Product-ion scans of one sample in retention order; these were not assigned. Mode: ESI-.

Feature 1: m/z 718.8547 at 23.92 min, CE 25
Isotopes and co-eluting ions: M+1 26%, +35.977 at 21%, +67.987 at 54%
(118.8985 288), (174.9566 557), (242.9433 686), (267.2323 307), (310.9318 314), (367.3365 287), (414.3233 334), (465.8885 335), (575.5206 329), (575.6565 999)

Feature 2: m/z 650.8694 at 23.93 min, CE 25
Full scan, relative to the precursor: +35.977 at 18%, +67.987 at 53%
(80.0437 297), (119.1119 270), (167.8753 281), (174.9552 999), (203.0408 283), (242.9430 789), (258.3219 265), (321.2064 320), (339.3084 288)

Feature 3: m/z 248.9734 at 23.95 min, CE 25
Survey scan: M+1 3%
(112.9844 13), (248.9732 999)

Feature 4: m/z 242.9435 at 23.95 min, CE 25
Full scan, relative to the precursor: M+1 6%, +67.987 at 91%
(91.9764 32), (146.9600 277), (174.9554 999), (225.1490 39)

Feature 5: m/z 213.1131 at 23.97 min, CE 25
(78.9171 323), (169.1226 830), (197.9910 857), (213.1128 999)

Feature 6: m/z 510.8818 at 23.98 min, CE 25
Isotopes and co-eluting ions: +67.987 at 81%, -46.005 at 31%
(76.9519 860), (118.9113 838), (147.1653 777), (182.0394 867), (354.1455 999)

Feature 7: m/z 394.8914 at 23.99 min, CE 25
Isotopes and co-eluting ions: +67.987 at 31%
(97.4784 526), (100.4676 233), (145.7067 243), (146.9377 578), (190.9283 999), (363.6232 321)

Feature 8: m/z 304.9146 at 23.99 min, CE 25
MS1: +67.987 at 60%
(79.3308 65), (83.8637 86), (88.8110 63), (97.4785 194), (146.9605 78), (174.9553 999)

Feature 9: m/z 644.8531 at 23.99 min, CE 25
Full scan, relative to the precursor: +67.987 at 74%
(88.0584 181), (97.4775 293), (130.4298 212), (215.4626 192), (262.6282 198), (277.4298 201), (304.9141 999)

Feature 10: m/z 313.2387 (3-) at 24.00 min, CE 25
(75.0067 828), (82.7350 308), (97.4803 338), (114.9343 695), (140.3634 313), (160.2699 295), (176.9098 429), (214.5925 317), (244.8969 383), (248.9725 765), (313.2376 999), (340.9602 328), (575.5870 493), (575.6732 501)

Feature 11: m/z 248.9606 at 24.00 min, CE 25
(112.9843 999)

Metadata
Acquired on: Thermo Q Exactive Orbitrap
Preparation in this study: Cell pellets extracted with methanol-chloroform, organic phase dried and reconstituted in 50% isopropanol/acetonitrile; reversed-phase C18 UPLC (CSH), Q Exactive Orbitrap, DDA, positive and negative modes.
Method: negative ion mode
Run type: pooled QC
Run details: material: Renal cancer cells (RCC4); chromatography: Reversed phase; ACQUITY UPLC CSH C18 (150 x 2.1mm,1.7um); sample source: Renal cancer cells (RCC4) Factor Value[Ion
Project: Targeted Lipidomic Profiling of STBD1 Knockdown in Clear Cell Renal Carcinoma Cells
